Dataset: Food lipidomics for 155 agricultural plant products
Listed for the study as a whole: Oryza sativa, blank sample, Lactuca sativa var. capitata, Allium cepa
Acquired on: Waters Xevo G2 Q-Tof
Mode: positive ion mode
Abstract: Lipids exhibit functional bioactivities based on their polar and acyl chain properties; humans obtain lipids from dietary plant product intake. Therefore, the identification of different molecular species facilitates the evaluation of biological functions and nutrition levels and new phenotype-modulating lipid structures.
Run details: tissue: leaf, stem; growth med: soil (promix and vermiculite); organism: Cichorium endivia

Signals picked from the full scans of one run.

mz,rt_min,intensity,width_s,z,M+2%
537.444,8.51,1.2e3,8,-,-
990.849,8.51,5.9e2,1,-,-
531.517,8.51,5.6e2,2,-,-
766.650,8.51,3.3e2,6,-,-
892.807,8.51,2.9e2,8,-,-
734.746,8.51,6.4e2,4,-,-
818.784,8.51,5.8e2,4,-,-
924.817,8.51,4.9e2,7,1,-
894.568,8.51,3.4e2,3,-,-
391.284,8.53,1.5e3,7,-,-
714.499,8.53,1.5e3,10,-,-
984.860,8.53,6.7e2,6,-,-
691.506,8.53,6.6e2,13,-,-
924.796,8.53,5.2e2,5,1,-
879.749,8.53,5.0e2,4,-,-
147.924,8.53,3.5e2,3,-,-
930.826,8.53,3.5e2,3,1,-
990.895,8.53,3.4e2,5,-,-
118.085,8.53,3.0e2,3,-,-
915.818,8.54,1.5e3,3,-,-
808.566,8.54,5.5e2,4,-,-
917.865,8.54,4.5e2,5,-,-
893.524,8.55,5.3e2,4,-,-
616.613,8.55,3.7e2,4,-,-
171.134,8.55,3.7e2,6,-,-
693.726,8.55,3.2e2,5,-,-
895.552,8.55,2.9e2,7,-,-
810.756,8.56,7.7e2,4,1,-
167.034,8.56,5.1e2,3,-,-
782.559,8.56,5.0e2,10,-,-
139.120,8.56,4.6e2,4,-,-
888.793,8.56,3.9e2,8,-,-
760.584,8.56,3.3e2,7,-,-
715.494,8.56,3.0e2,3,-,-
692.535,8.56,3.0e2,7,-,-
149.927,8.57,5.5e2,6,-,-
1030.920,8.57,3.9e2,2,-,-
836.792,8.57,3.6e2,3,-,-
756.552,8.57,3.3e2,4,1,-
392.287,8.57,3.0e2,5,-,-
615.599,8.57,9.9e2,3,-,-
669.624,8.57,8.4e2,2,-,-
862.751,8.57,4.2e2,4,-,-
829.711,8.58,7.4e2,4,-,-
713.488,8.58,4.1e2,5,-,-
850.760,8.59,1.2e3,6,-,-
391.288,8.59,9.2e2,4,-,-
695.462,8.59,7.7e2,5,-,-
877.793,8.59,7.3e2,8,-,-
893.553,8.59,6.9e2,8,-,-
784.573,8.59,5.8e2,4,-,-
111.090,8.59,4.6e2,2,-,-
687.622,8.59,4.3e2,4,-,-
928.831,8.60,4.3e2,3,-,-
970.845,8.60,3.4e2,5,-,-
705.632,8.60,3.2e2,10,-,-
905.764,8.60,7.1e2,5,1,-
944.856,8.60,5.1e2,6,-,-
697.481,8.60,4.5e2,3,-,-
916.794,8.60,3.7e2,3,-,-
808.550,8.60,3.0e2,6,-,-
1035.887,8.60,3.0e2,3,-,-
834.724,8.61,6.5e2,4,1,-
836.782,8.61,6.5e2,4,-,-
716.531,8.61,5.1e2,4,-,-
918.794,8.61,3.6e2,3,-,-
942.864,8.62,8.2e2,5,-,-
995.844,8.62,8.0e2,1,-,-
190.957,8.62,7.9e2,35,-,-
824.762,8.62,3.6e2,4,-,-
155.116,8.63,2.9e2,4,-,-
427.378,8.64,2.9e2,12,-,-
941.835,8.64,1.2e3,7,-,-
682.655,8.64,9.6e2,4,1,-
942.823,8.64,7.8e2,4,-,-
1041.922,8.64,5.3e2,4,-,-
873.589,8.64,5.1e2,2,-,-
756.576,8.64,4.0e2,4,-,-
710.667,8.64,3.6e2,2,-,-
862.795,8.64,3.6e2,2,-,-
692.516,8.64,3.0e2,4,-,-
943.839,8.65,6.6e2,4,1,-
114.090,8.65,5.0e2,4,-,-
784.553,8.65,4.1e2,3,-,-
828.794,8.65,3.9e2,4,-,-
971.848,8.65,4.4e2,3,-,-
171.149,8.65,3.3e2,3,-,-
988.846,8.65,3.1e2,2,-,-
906.754,8.65,2.9e2,4,-,-
682.645,8.65,1.2e3,2,-,-
410.381,8.65,9.4e2,4,-,-
903.824,8.65,6.9e2,2,-,-
183.146,8.65,3.2e2,9,-,-
691.625,8.66,7.5e2,3,-,-
713.497,8.66,4.0e2,2,-,-
828.782,8.66,5.9e2,3,-,-
994.850,8.66,5.8e2,2,-,-
704.637,8.66,5.4e2,6,-,-
1035.875,8.66,5.3e2,2,-,-
535.426,8.66,4.2e2,2,-,-
915.836,8.66,3.1e2,2,-,-
190.963,8.67,7.2e2,2,-,-
169.135,8.67,4.4e2,7,-,-
538.444,8.67,3.7e2,3,-,-
151.123,8.67,3.4e2,2,-,-
829.691,8.67,3.3e2,2,-,-
715.518,8.67,7.4e2,3,-,-
756.555,8.67,3.2e2,2,-,-
690.623,8.68,1.2e3,6,-,-
188.957,8.68,9.7e2,8,-,-
710.685,8.68,6.8e2,3,-,-
928.825,8.68,6.2e2,3,-,-
758.587,8.68,5.1e2,1,-,-
395.365,8.68,5.0e2,3,-,-
891.822,8.68,4.3e2,2,-,-
873.595,8.69,6.6e2,1,-,-
695.452,8.69,5.3e2,2,-,-
129.102,8.69,3.6e2,5,-,-
395.354,8.69,3.6e2,4,-,-
673.479,8.69,3.1e2,4,-,-
167.031,8.69,3.9e2,3,-,-
943.825,8.69,3.0e2,3,-,-
537.449,8.69,8.5e2,3,-,-
756.568,8.69,3.2e2,2,-,-
696.468,8.69,2.9e2,2,-,-
888.810,8.69,2.9e2,1,-,-
395.373,8.70,4.3e2,4,-,-
801.750,8.70,3.0e2,3,-,-
905.775,8.70,3.0e2,2,-,-
785.562,8.70,3.6e2,2,-,-
719.465,8.70,3.5e2,2,-,-
1020.874,8.71,1.2e3,2,-,-
714.515,8.71,1.1e3,2,-,-
713.487,8.71,5.9e2,4,-,-
710.485,8.71,4.9e2,2,-,-
697.479,8.71,4.3e2,3,-,-
780.559,8.71,3.8e2,1,-,-
717.463,8.71,3.3e2,1,-,-
926.824,8.71,1.6e3,3,1,-
715.506,8.71,5.7e2,2,-,-
1062.924,8.71,3.1e2,4,-,-
190.959,8.72,6.7e2,6,-,-
965.851,8.72,3.7e2,1,-,-
894.526,8.72,3.0e2,2,-,-
724.705,8.72,3.3e2,2,-,-
778.764,8.73,5.4e2,2,-,-
392.288,8.73,3.7e2,2,-,-
149.023,8.73,7.3e2,12,-,-
784.542,8.73,4.4e2,3,-,-
893.515,8.73,3.6e2,2,-,-
697.498,8.73,3.3e2,3,-,-
750.737,8.73,3.2e2,2,-,-
712.502,8.73,5.9e2,3,-,-
169.134,8.73,4.9e2,6,-,-
692.528,8.73,4.4e2,2,-,-
128.102,8.73,4.2e2,1,-,-
799.642,8.74,6.1e2,4,-,-
758.570,8.74,5.3e2,3,-,-
338.338,8.74,5.2e2,3,-,-
611.655,8.74,4.4e2,2,-,-
895.558,8.74,4.3e2,3,-,-
756.539,8.74,3.8e2,2,-,-
1111.752,8.74,3.0e2,1,-,-
950.834,8.74,8.8e2,3,-,-
782.568,8.74,4.6e2,3,-,-
873.575,8.74,4.2e2,4,-,-
894.561,8.75,4.1e2,2,-,-
183.149,8.75,3.6e2,3,-,-
747.621,8.75,3.2e2,4,-,-
575.503,8.75,6.0e2,3,-,-
1061.896,8.75,5.0e2,2,-,-
654.601,8.75,4.2e2,2,-,-
830.710,8.75,4.1e2,2,-,-
207.158,8.75,3.7e2,1,-,-
965.814,8.76,7.9e2,3,-,-
610.650,8.76,6.8e2,4,-,-
111.090,8.76,4.1e2,1,-,-
654.620,8.76,3.6e2,4,-,-
535.433,8.76,3.6e2,1,-,-
714.503,8.76,1.2e3,4,-,-
1292.212,8.76,3.6e2,4,-,-
760.598,8.76,3.5e2,3,-,-
783.548,8.76,3.3e2,2,-,-
829.724,8.76,3.2e2,2,-,-
784.579,8.77,5.5e2,1,-,-
690.592,8.77,4.2e2,1,-,-
874.772,8.77,4.0e2,2,-,-
888.814,8.77,3.0e2,3,-,-
391.283,8.77,1.5e3,12,-,-
610.659,8.77,5.1e2,3,-,-
139.121,8.77,4.6e2,5,-,-
1274.200,8.77,3.1e2,2,-,-
824.775,8.78,1.4e3,6,1,-
964.820,8.78,9.6e2,5,1,20
966.850,8.78,3.9e2,2,-,-
241.210,8.78,3.5e2,2,-,-
994.867,8.78,8.2e2,2,-,-
167.033,8.78,4.3e2,5,-,-
951.846,8.78,4.3e2,2,-,-
149.929,8.79,1.2e3,2,-,-
